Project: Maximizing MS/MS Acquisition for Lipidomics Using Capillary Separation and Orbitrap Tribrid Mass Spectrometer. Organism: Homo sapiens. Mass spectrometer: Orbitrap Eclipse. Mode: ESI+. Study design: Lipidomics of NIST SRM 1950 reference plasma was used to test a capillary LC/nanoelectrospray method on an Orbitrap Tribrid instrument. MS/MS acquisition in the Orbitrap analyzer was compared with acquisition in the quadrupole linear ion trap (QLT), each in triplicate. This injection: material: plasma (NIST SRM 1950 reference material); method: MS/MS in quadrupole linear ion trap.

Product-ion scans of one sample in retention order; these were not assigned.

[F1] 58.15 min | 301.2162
241.9301 [999]
216.0120 [367]
215.1351 [362]
259.9691 [333]
254.9150 [295]
283.0630 [217]
210.9280 [207]
98.9980 [162]
173.1140 [132]
285.0471 [113]
126.1150 [113]
111.0670 [111]
255.2420 [105]
159.0780 [102]
85.0230 [92]
109.1000 [85]
57.0330 [84]
244.9850 [72]

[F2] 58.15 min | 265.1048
181.0260 [999]
149.0840 [862]
163.0110 [750]
56.9991 [717]
222.9961 [661]
95.0310 [511]
134.9701 [478]
159.0730 [467]
122.9740 [464]
219.0920 [461]
186.9030 [442]
160.8830 [420]
84.9950 [384]
145.0211 [383]
97.1171 [375]
151.0401 [356]
143.1491 [351]
191.0551 [349]

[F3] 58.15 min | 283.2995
143.0740 [999]
142.0300 [881]
88.0940 [445]
89.0220 [189]
54.9170 [174]

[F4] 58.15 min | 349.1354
146.9630 [999]
148.9571 [155]
56.9801 [127]
229.0320 [122]
58.8950 [107]
85.1060 [71]
98.9961 [68]
285.0370 [67]
119.9290 [60]
71.0080 [55]
119.0201 [51]
99.9990 [49]
288.8651 [43]
184.1231 [40]

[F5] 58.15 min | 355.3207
284.9771 [999]
73.0051 [579]
91.0471 [460]
355.3231 [151]
269.0040 [145]

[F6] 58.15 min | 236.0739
219.0620 [999]
56.9441 [962]
180.1280 [837]
141.0080 [611]
95.0290 [559]
104.0910 [347]
57.9061 [331]
133.0820 [189]
179.1440 [177]
104.9881 [161]
58.9401 [137]
107.1260 [137]
207.9421 [110]
44.9210 [100]
217.8920 [100]
190.2241 [97]
76.9920 [93]
162.0440 [82]

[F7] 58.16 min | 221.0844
148.9850 [999]
72.9810 [269]
91.0210 [193]
75.0041 [147]
209.0570 [117]
93.0601 [107]
176.9541 [61]
44.9250 [55]
205.0370 [48]
73.9900 [46]
92.0400 [43]
107.1051 [43]

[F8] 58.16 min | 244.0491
83.1090 [999]
54.9481 [827]
159.9561 [684]
215.9500 [334]
112.0001 [287]
72.9611 [270]
84.9211 [207]
244.0511 [195]
157.9230 [160]
129.9500 [124]
131.9050 [119]
188.0101 [106]
226.0770 [103]
214.0640 [93]
169.9950 [90]
233.9710 [83]
141.9280 [60]
102.8630 [56]

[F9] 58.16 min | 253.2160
197.0710 [999]
98.9631 [885]
56.9890 [729]
141.0520 [715]
123.0260 [394]
95.1330 [343]
97.0461 [338]
68.9580 [295]
225.0491 [263]
109.0120 [253]
66.9450 [234]
137.0591 [231]
84.9960 [213]
229.1200 [173]
107.0800 [168]
88.9730 [162]
81.0761 [158]
135.1121 [149]

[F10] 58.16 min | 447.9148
99.0210 [999]
90.9740 [556]
362.1320 [477]
361.0150 [431]
320.8621 [347]
360.1200 [257]
148.9131 [248]
361.7001 [245]
210.9410 [240]
209.0580 [231]
149.9930 [212]
73.0510 [202]
343.8540 [177]
318.8870 [170]
356.1081 [161]
359.6810 [150]
224.0820 [141]
430.8440 [115]

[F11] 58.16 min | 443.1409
203.1391 [999]
185.0040 [253]
139.0990 [127]
71.0171 [117]
56.9821 [54]
121.1420 [43]

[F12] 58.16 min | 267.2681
84.8751 [999]
244.0191 [873]
56.9010 [754]
99.0790 [752]
249.1400 [660]
94.9780 [528]
231.0250 [521]
123.0760 [501]
193.0610 [462]
213.1661 [416]
224.9921 [413]
248.7940 [403]
81.0431 [372]
150.9430 [364]
149.1530 [317]
159.0760 [287]
226.1270 [267]
67.0651 [263]

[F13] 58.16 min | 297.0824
228.0250 [999]
225.8981 [425]
226.7770 [261]
99.0710 [251]
227.1400 [231]
182.1041 [191]
226.2690 [171]
283.9401 [154]
93.0671 [146]
92.0460 [143]
75.0851 [135]
57.0550 [133]
109.0281 [133]
281.2060 [122]
230.0321 [118]
91.0501 [114]
229.0800 [103]
192.8060 [102]

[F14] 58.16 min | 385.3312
225.0080 [999]
239.0430 [530]
221.0610 [400]
298.9430 [282]
99.0770 [278]
91.0581 [243]
166.9801 [196]
226.9560 [170]
295.0570 [165]
149.0220 [154]
159.9021 [122]
243.9341 [92]
72.9790 [81]
215.9470 [57]
313.0760 [45]
172.1030 [44]

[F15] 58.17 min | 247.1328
224.0500 [999]
100.0440 [424]
54.9370 [337]
56.9510 [315]
229.1230 [277]
177.1060 [267]
145.0050 [250]
115.0830 [248]
237.0060 [246]
219.1510 [243]
130.8570 [238]
162.7980 [220]
189.1470 [213]
121.0470 [196]
133.0840 [190]
191.0630 [189]
119.0740 [186]
218.8210 [174]

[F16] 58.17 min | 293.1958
224.9440 [999]
91.1111 [235]
72.9471 [187]
226.9400 [159]

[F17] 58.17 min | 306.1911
120.9590 [999]
213.0040 [710]
58.9900 [669]
99.0161 [546]
149.0231 [379]
99.9481 [210]
289.3371 [204]
57.0160 [200]
177.1620 [186]
164.9410 [175]
54.9550 [165]
85.0441 [155]
235.1901 [153]
70.9500 [132]
81.0501 [129]
123.0740 [126]
192.9300 [117]
233.0040 [113]

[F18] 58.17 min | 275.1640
275.1630 [999]
107.0070 [319]
56.9890 [250]
161.0320 [242]
105.0710 [228]
135.0990 [213]
257.1021 [210]
203.2181 [193]
70.9061 [179]
149.1060 [176]
200.9101 [175]
120.9250 [164]
163.0660 [153]
197.1680 [151]
218.9710 [144]
215.1950 [137]
159.1920 [130]
54.9531 [123]

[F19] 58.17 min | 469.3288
329.2290 [999]
356.9020 [985]
434.3060 [982]
363.2830 [898]
426.8590 [781]
432.9270 [700]
141.9620 [689]
450.8871 [646]
195.1191 [579]
268.3370 [528]
337.3770 [511]
81.0910 [500]
228.2190 [468]
128.0991 [458]
91.8770 [453]
373.1561 [403]
336.1460 [393]
89.0370 [383]

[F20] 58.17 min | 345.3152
221.9620 [999]
204.0670 [141]
215.2020 [85]
327.3421 [49]
102.0210 [44]

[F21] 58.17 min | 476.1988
240.0520 [999]
372.0100 [989]
242.1370 [621]
224.9830 [594]
148.9670 [569]
241.1040 [538]
297.9630 [499]
297.0231 [480]
72.9580 [466]
302.0230 [463]
300.1090 [449]
226.9641 [449]
227.9580 [446]
150.0230 [434]
223.0751 [411]
370.8920 [367]
296.0831 [361]
223.9540 [329]

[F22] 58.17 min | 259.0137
215.0211 [999]
99.0650 [744]
158.8720 [614]
213.0050 [579]
185.0761 [411]
128.9931 [390]
101.0200 [385]
110.9610 [381]
241.1151 [343]
56.9660 [328]
54.9090 [288]
217.1440 [268]
182.8420 [246]
175.0461 [246]
199.0720 [224]
149.0641 [204]
230.8280 [184]
142.0100 [168]

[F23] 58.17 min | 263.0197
144.9890 [999]
162.9940 [825]
218.9711 [664]
161.9770 [628]
161.0660 [494]
171.9441 [362]
217.2190 [358]
216.8740 [352]
218.0611 [330]
245.1891 [295]
56.9551 [283]
85.0491 [269]
137.1440 [234]
179.1830 [166]
101.1280 [163]
159.9940 [147]
134.0091 [142]
98.9500 [142]

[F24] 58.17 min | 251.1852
58.9990 [999]
101.1061 [436]
120.9191 [321]
228.9491 [291]
56.9430 [272]
235.0171 [270]
195.8880 [253]
207.9911 [249]
60.0261 [222]
149.9981 [208]
151.9440 [202]
234.1460 [196]
98.8730 [186]
224.0831 [165]
140.1531 [155]
85.0140 [153]
206.1230 [143]
149.0381 [140]

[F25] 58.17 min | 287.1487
99.0930 [999]
161.8700 [452]
218.0670 [240]
111.0610 [216]
54.8920 [160]
72.9751 [157]
69.0030 [122]
62.9500 [93]
160.8550 [82]
219.9750 [81]
162.9941 [80]
159.8041 [73]
189.8971 [70]
56.9740 [63]
217.7530 [62]
269.0381 [62]
83.0480 [60]
217.1730 [58]

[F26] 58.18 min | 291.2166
56.9550 [999]
58.9951 [367]
121.0071 [201]
273.1820 [158]
98.9641 [136]
97.0690 [133]
94.9280 [129]
109.1350 [120]
100.8950 [118]
146.9760 [109]
176.9330 [108]
70.9510 [108]
114.9620 [103]
247.0631 [101]
81.1020 [98]
230.9330 [84]
217.1540 [82]
88.9850 [74]

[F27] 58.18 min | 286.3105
218.9610 [999]
162.9470 [688]
56.9821 [329]
144.9430 [323]
160.9680 [289]
244.9760 [226]
217.0310 [205]
99.0500 [125]
251.1730 [124]
85.0940 [114]
262.9990 [104]
144.0560 [88]
171.0451 [80]
243.9720 [74]
124.9660 [73]
141.9690 [68]
54.9801 [65]
111.1450 [62]

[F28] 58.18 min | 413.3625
301.1351 [999]
129.0491 [335]
56.9430 [333]
351.1960 [333]
110.9520 [323]
101.1240 [291]
189.1970 [236]
85.0690 [179]
213.1480 [171]
243.0961 [154]
197.0761 [141]
146.9501 [135]
252.9281 [128]
96.9370 [112]
159.0181 [110]
171.1720 [98]
271.1420 [97]
332.1850 [97]

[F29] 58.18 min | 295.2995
224.9980 [999]
73.1060 [240]
90.9810 [229]
227.0600 [146]

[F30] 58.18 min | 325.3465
57.0190 [999]
96.9570 [844]
68.9331 [659]
84.9701 [573]
54.9470 [562]
95.0850 [418]
111.0130 [377]
212.9951 [374]
138.9280 [323]
265.1190 [269]
171.0780 [242]
255.8891 [215]
58.9550 [201]
241.2760 [199]
165.1421 [196]
222.8480 [189]
307.1820 [188]
86.1161 [187]

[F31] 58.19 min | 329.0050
90.9990 [999]
99.0540 [638]
148.9130 [562]
241.2190 [236]
240.8640 [165]
223.0540 [163]
57.0320 [115]
217.0891 [75]
70.9310 [73]
240.0801 [66]
164.8571 [66]
96.0490 [55]
177.0550 [55]
239.1180 [53]
109.0000 [52]
129.9920 [52]
221.0480 [52]
277.1880 [51]

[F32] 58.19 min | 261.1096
159.9860 [999]
56.9460 [558]
243.1781 [479]
219.0721 [436]
121.1351 [374]
161.0150 [368]
112.9930 [311]
170.0091 [267]
172.1870 [265]
142.0060 [262]
186.9820 [259]
148.8820 [254]
158.9631 [249]
112.0930 [241]
83.1180 [221]
134.9670 [215]
243.9250 [199]
95.1060 [193]

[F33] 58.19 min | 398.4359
57.0171 [999]
83.0350 [458]
86.9711 [297]
381.3740 [210]
377.8570 [190]
311.3470 [149]
369.9550 [144]
363.0570 [142]
352.2680 [138]
308.7610 [133]
89.0180 [132]
225.1561 [127]
95.0391 [121]
149.0490 [116]
229.2401 [116]
266.0301 [112]
309.2321 [111]
160.8850 [110]

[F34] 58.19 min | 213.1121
68.9741 [999]
99.1151 [754]
57.0020 [748]
111.1220 [511]
95.0861 [403]
121.1550 [334]
157.0470 [328]
85.0391 [311]
107.0420 [302]
139.0600 [297]
184.9460 [296]
135.0151 [281]
70.9430 [249]
81.0431 [248]
141.0040 [234]
96.9861 [230]
153.1100 [224]
67.0130 [178]

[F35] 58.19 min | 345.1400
222.0910 [999]
203.9150 [382]
328.0840 [176]
91.0761 [175]
86.0021 [141]
57.0790 [130]
254.8580 [120]
327.3231 [118]
264.2460 [115]
193.1130 [107]
203.2201 [99]
195.0000 [97]
84.1070 [92]
287.3050 [87]
139.0881 [86]
111.0320 [83]
109.0450 [82]
257.2020 [80]

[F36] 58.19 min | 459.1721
299.9970 [999]
240.0090 [887]
167.0571 [845]
225.0670 [804]
149.0331 [742]
225.9860 [645]
222.0880 [529]
221.0841 [513]
299.0131 [451]
239.0520 [432]
370.0521 [409]
167.9840 [397]
150.0150 [326]
91.0960 [288]
296.0710 [245]
72.9040 [225]
294.9451 [224]
281.8730 [213]

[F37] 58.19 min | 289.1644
99.0230 [999]
229.1461 [466]
271.0831 [340]
163.0020 [320]
243.1840 [196]
228.8200 [189]
219.1170 [181]
109.0470 [170]
56.9740 [170]
220.0961 [169]
135.0961 [165]
107.1180 [159]
161.0451 [153]
225.1740 [144]
201.2261 [143]
73.1011 [139]
171.1630 [130]
187.0020 [127]

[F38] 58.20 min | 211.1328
105.0080 [999]
95.1130 [958]
123.1100 [676]
108.9960 [490]
149.0340 [483]
91.0360 [386]
56.9980 [385]
193.1480 [382]
183.1780 [369]
150.9661 [344]
55.0270 [322]
111.1480 [319]
80.9320 [286]
93.0560 [280]
137.0940 [276]
106.9900 [260]
139.9500 [225]
68.9780 [208]

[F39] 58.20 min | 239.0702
221.0661 [999]
91.0240 [604]
73.0491 [405]
89.0230 [326]
104.9990 [307]
56.9550 [195]
123.0871 [163]
95.0500 [129]
133.0280 [106]
68.9720 [103]
162.9100 [102]
59.0310 [96]
119.1001 [93]
137.0130 [91]
70.9320 [89]
97.0470 [78]
54.9781 [74]
179.1360 [69]

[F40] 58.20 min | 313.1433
139.1501 [999]
148.9740 [890]
91.0041 [873]
203.0120 [811]
226.0260 [650]
92.0060 [572]
121.0820 [400]
71.0961 [397]
55.0301 [391]
225.1430 [366]
57.0170 [365]
81.0450 [266]
93.0290 [255]
151.0220 [239]
97.0540 [223]
185.1051 [222]
111.1300 [186]
226.9980 [156]

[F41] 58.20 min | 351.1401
101.0220 [999]
227.8501 [320]
228.1830 [204]
231.1751 [204]
230.8610 [186]
148.0360 [159]
273.1580 [158]
98.9110 [140]
293.1230 [119]
333.2601 [115]
149.1111 [109]
172.1181 [90]
230.0730 [85]
94.9761 [83]
305.0511 [79]
287.2881 [74]
332.8330 [74]
208.9990 [72]

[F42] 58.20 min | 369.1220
285.9141 [999]
129.0150 [922]
73.0080 [699]
111.0760 [642]
91.0311 [621]
285.0070 [511]
101.0460 [417]
147.0250 [378]
355.9520 [326]
112.0230 [301]
301.9910 [248]
92.0181 [246]
130.0650 [241]
71.0880 [215]
300.0800 [204]
301.1060 [194]
168.9851 [167]
102.0870 [141]

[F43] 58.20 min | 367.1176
100.9990 [999]
244.8930 [190]
244.0231 [89]
58.9520 [72]
297.9431 [57]
210.1980 [51]
116.8390 [45]
86.0101 [42]

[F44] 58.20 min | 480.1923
227.1030 [999]
297.1821 [868]
241.0341 [767]
301.2040 [674]
223.0190 [659]
299.0670 [595]
167.0271 [559]
412.1090 [367]
283.2030 [362]
302.8690 [342]
169.1631 [335]
149.1630 [322]
301.9740 [306]
372.8330 [293]
228.9020 [270]
224.9700 [265]
334.3600 [262]
242.9850 [249]

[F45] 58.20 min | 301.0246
242.1630 [999]
254.9430 [637]
241.8160 [601]
126.0561 [440]
216.0740 [383]
211.0470 [357]
218.9641 [341]
214.8740 [300]
283.2800 [285]
285.0410 [282]
282.8521 [269]
85.9940 [266]
57.0481 [238]
212.9391 [235]
95.1110 [234]
84.0370 [223]
173.1680 [213]
273.0250 [213]

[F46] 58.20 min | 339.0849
57.0040 [999]
83.0221 [441]
321.1311 [438]
111.0871 [402]
71.0101 [369]
311.1381 [341]
54.9320 [320]
191.0470 [296]
231.1520 [255]
203.2540 [245]
208.9080 [237]
211.2550 [234]
58.9031 [226]
189.1040 [225]
247.0460 [214]
205.2201 [197]
279.0211 [195]
310.2660 [193]

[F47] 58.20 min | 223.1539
148.9431 [999]
91.0250 [250]
93.0110 [155]
73.0520 [119]
177.0831 [80]
92.0800 [60]

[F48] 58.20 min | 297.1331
227.9760 [999]
226.9921 [841]
225.9370 [434]
283.8961 [279]
91.0400 [247]
56.9761 [241]
92.0540 [230]
72.9060 [226]
229.9631 [210]
234.9040 [181]
99.0710 [180]
92.9821 [179]
224.9210 [161]
282.1731 [153]
182.0120 [148]
85.0851 [120]
84.0430 [120]
281.8690 [100]

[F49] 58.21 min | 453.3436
435.4180 [999]
383.4160 [651]
336.1991 [640]
210.2461 [555]
276.9880 [547]
226.1631 [485]
192.9871 [454]
227.0990 [438]
340.8290 [407]
100.1111 [368]
282.9630 [350]
439.1611 [342]
435.1080 [340]
231.1460 [338]
368.9470 [316]
228.2101 [302]
380.7710 [280]
322.1530 [265]

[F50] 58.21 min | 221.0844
150.0141 [999]
148.9880 [852]
100.1150 [368]
73.0440 [324]
90.9520 [252]
209.9481 [240]
92.0160 [199]
167.9021 [186]
178.0101 [182]
93.0360 [181]
73.9471 [159]
136.0071 [147]
164.0100 [145]
196.0501 [139]
179.9531 [138]
74.9910 [122]
56.9700 [109]
98.9550 [106]

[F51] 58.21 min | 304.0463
111.1080 [999]
68.9740 [470]
113.0600 [148]
215.0890 [86]
199.0011 [79]
98.9851 [77]
286.9910 [64]
162.9111 [57]
54.9410 [55]
174.9480 [55]
143.1150 [51]

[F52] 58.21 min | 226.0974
54.9571 [999]
83.0691 [487]
73.0530 [206]

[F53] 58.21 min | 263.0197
222.1970 [999]
221.8340 [365]
203.9560 [284]
220.0950 [278]
161.9410 [252]
101.0651 [133]
217.8860 [109]
80.9130 [105]
166.0421 [105]
113.0611 [97]
149.1320 [91]
162.9010 [89]
105.9980 [77]
68.9090 [70]
194.1040 [67]
114.8690 [64]
133.8601 [63]
180.9440 [61]

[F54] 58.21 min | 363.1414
148.9710 [999]
149.9450 [663]
57.0180 [341]
251.2850 [119]
258.9331 [111]
279.0190 [96]
196.8010 [93]
89.1081 [89]
306.2540 [83]
252.0050 [72]
293.2210 [65]
243.8040 [64]
162.9810 [62]
286.9560 [58]
134.1041 [58]
328.9930 [53]
114.1390 [52]
345.9250 [49]

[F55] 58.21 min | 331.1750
149.0350 [999]
98.9380 [365]
271.8420 [297]
228.7791 [256]
223.0980 [239]
230.0110 [195]
225.1991 [171]
113.0210 [166]
100.1151 [136]
298.9560 [115]
162.1011 [105]
209.2140 [98]
236.7891 [97]
168.8131 [90]
104.9521 [85]
146.9340 [82]
175.0671 [80]
315.2171 [79]

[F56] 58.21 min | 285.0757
159.9580 [999]
215.9950 [515]
99.0150 [445]
268.9320 [430]
142.1040 [388]
144.0361 [388]
143.0431 [282]
57.0420 [217]
71.0010 [197]
111.9400 [189]
87.9910 [160]
244.0680 [160]
117.0620 [153]
85.0840 [152]
233.8531 [147]
62.9530 [127]
157.9210 [122]
160.8981 [118]

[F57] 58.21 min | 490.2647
99.0540 [999]
419.8031 [293]
429.8151 [166]
276.1350 [147]
371.2370 [137]
338.3680 [119]
472.2910 [117]
189.9571 [116]
455.9910 [114]
355.1620 [104]
289.2720 [101]
299.2550 [97]
210.2010 [94]
72.0620 [92]
438.5040 [92]
396.0180 [88]
361.0110 [86]
402.2230 [85]

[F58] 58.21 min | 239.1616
221.0290 [999]
90.9341 [704]
72.9830 [473]
105.0110 [402]
44.9080 [357]
89.0350 [223]
163.0850 [172]
56.9580 [170]
123.1270 [158]
95.0971 [151]
58.9800 [92]
167.0360 [84]
160.8880 [78]
83.0461 [74]
210.9311 [68]
193.1931 [60]
70.9961 [58]
109.0780 [57]

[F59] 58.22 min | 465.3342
361.8770 [999]
361.0571 [929]
432.1210 [830]
362.2120 [490]
360.0050 [461]
414.7050 [326]
74.0271 [318]
432.5000 [291]
335.0921 [247]
343.7671 [246]
168.0661 [233]
120.9830 [217]
140.0580 [201]
264.9330 [188]
260.1100 [184]
225.9421 [182]
405.1031 [171]
263.1440 [171]

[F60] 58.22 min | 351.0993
228.0630 [999]
101.0000 [702]
59.0390 [168]
179.0861 [109]
308.9730 [103]
231.2040 [98]
99.9891 [94]
203.0600 [78]
332.9621 [73]
158.9541 [71]
147.1400 [69]
281.0530 [62]
98.9391 [60]
169.1010 [60]
291.2410 [59]
307.1100 [55]
195.1320 [54]
122.9481 [54]

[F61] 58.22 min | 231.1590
189.0561 [999]
158.8961 [749]
175.1530 [740]
121.0050 [722]
203.2491 [644]
69.0090 [637]
95.0200 [623]
115.0590 [612]
161.1300 [603]
83.0860 [600]
146.9850 [585]
185.0421 [584]
156.9221 [568]
170.9870 [557]
80.9440 [551]
101.0150 [550]
213.1561 [532]
148.9391 [454]

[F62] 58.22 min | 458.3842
127.1280 [999]
199.1790 [415]
203.2230 [321]
309.1610 [182]
398.1060 [180]
181.0761 [175]
230.1970 [167]
185.1690 [165]
123.9210 [154]
422.1440 [139]
69.9321 [131]
426.1250 [126]
120.8750 [114]
411.9910 [110]
295.2160 [109]
399.9110 [109]
204.0850 [107]
456.7761 [106]

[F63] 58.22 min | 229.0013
100.0891 [999]
88.9660 [326]
69.0880 [320]
201.9630 [245]
107.9630 [171]
183.9690 [168]
106.9381 [134]
147.8830 [120]
114.0771 [116]
174.0280 [115]
156.0351 [113]
211.8340 [100]
112.9300 [97]
69.9380 [83]
92.9431 [82]
108.9630 [76]
159.9341 [71]
213.1300 [68]

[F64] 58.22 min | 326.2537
58.9911 [999]
88.0421 [425]
56.9460 [340]
70.9860 [254]
121.0050 [214]
183.0050 [211]
165.0630 [195]
117.0610 [172]
84.9961 [144]
122.9530 [116]
241.0790 [108]
95.0051 [90]
174.8660 [86]
72.9960 [81]
181.1820 [75]
153.0190 [70]
307.9401 [68]
242.9650 [64]

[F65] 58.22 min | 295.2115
224.9581 [999]
91.0611 [299]
227.0370 [142]
72.9810 [109]

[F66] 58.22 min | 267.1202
248.9241 [999]
84.9590 [727]
244.0701 [618]
99.0660 [569]
56.9700 [566]
123.1590 [384]
95.0580 [323]
81.0550 [310]
207.0071 [284]
141.1260 [251]
209.1551 [249]
221.0700 [248]
88.9480 [231]
226.1570 [221]
83.0141 [220]
230.9450 [206]
109.0920 [204]
213.1191 [188]

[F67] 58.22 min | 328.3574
239.1561 [999]
221.0880 [675]
225.0240 [423]
57.0860 [106]
73.0581 [65]
98.9461 [45]
152.9960 [43]

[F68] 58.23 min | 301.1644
241.9680 [999]
255.0070 [460]
259.9231 [326]
215.1101 [315]
215.8170 [262]
211.0280 [208]
98.9660 [182]
216.1340 [171]
283.0740 [150]
158.9160 [140]
227.0521 [134]
84.9871 [109]
113.0610 [109]
212.9081 [109]
256.9090 [96]
284.9810 [96]
68.9310 [95]
229.1241 [89]

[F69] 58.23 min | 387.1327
227.0920 [999]
224.9521 [732]
245.9980 [439]
162.0390 [397]
241.0220 [380]
223.0670 [336]
238.9420 [305]
301.1710 [290]
298.9720 [227]
221.0630 [213]
72.9700 [207]
171.9580 [194]
296.9671 [193]
218.1250 [182]
166.9621 [170]
225.9240 [162]
91.0121 [153]
298.1560 [140]

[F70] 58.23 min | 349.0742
147.0800 [999]
228.9910 [382]
56.9131 [316]
148.9931 [278]
261.0901 [110]
187.1931 [107]
331.2220 [104]
120.9830 [100]
99.0250 [89]
157.1480 [89]
313.0051 [84]
119.0181 [72]
270.9171 [71]
99.9531 [64]
260.1581 [51]
117.9680 [47]
130.9870 [46]
265.2580 [44]

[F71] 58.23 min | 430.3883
359.9540 [999]
359.0780 [860]
216.0130 [389]
72.8920 [385]
167.0310 [367]
204.0111 [301]
98.8630 [295]
91.0240 [287]
167.9921 [168]
149.0231 [166]
139.1571 [151]
203.0871 [124]
342.8511 [122]
94.9130 [120]
100.0440 [112]
255.0331 [104]
370.1351 [101]
208.9531 [100]

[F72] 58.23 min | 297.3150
227.9360 [999]
226.9571 [888]
54.9161 [420]
225.9071 [406]
283.9041 [400]
226.2220 [282]
91.9751 [278]
90.9520 [271]
56.9631 [241]
99.0460 [234]
73.0730 [233]
282.2461 [179]
70.9190 [175]
267.9011 [168]
255.7321 [167]
134.9511 [165]
94.0680 [159]
86.9450 [158]

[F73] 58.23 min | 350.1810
228.8020 [999]
99.1131 [993]
70.9510 [558]
230.0220 [480]
146.8970 [411]
148.1640 [402]
177.0560 [361]
315.2261 [315]
202.1721 [291]
171.0370 [289]
183.7880 [284]
132.8811 [261]
229.1250 [260]
252.1300 [238]
136.8951 [236]
215.9520 [230]
245.0761 [208]
142.9460 [197]

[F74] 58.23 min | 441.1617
99.0291 [999]
352.0840 [337]
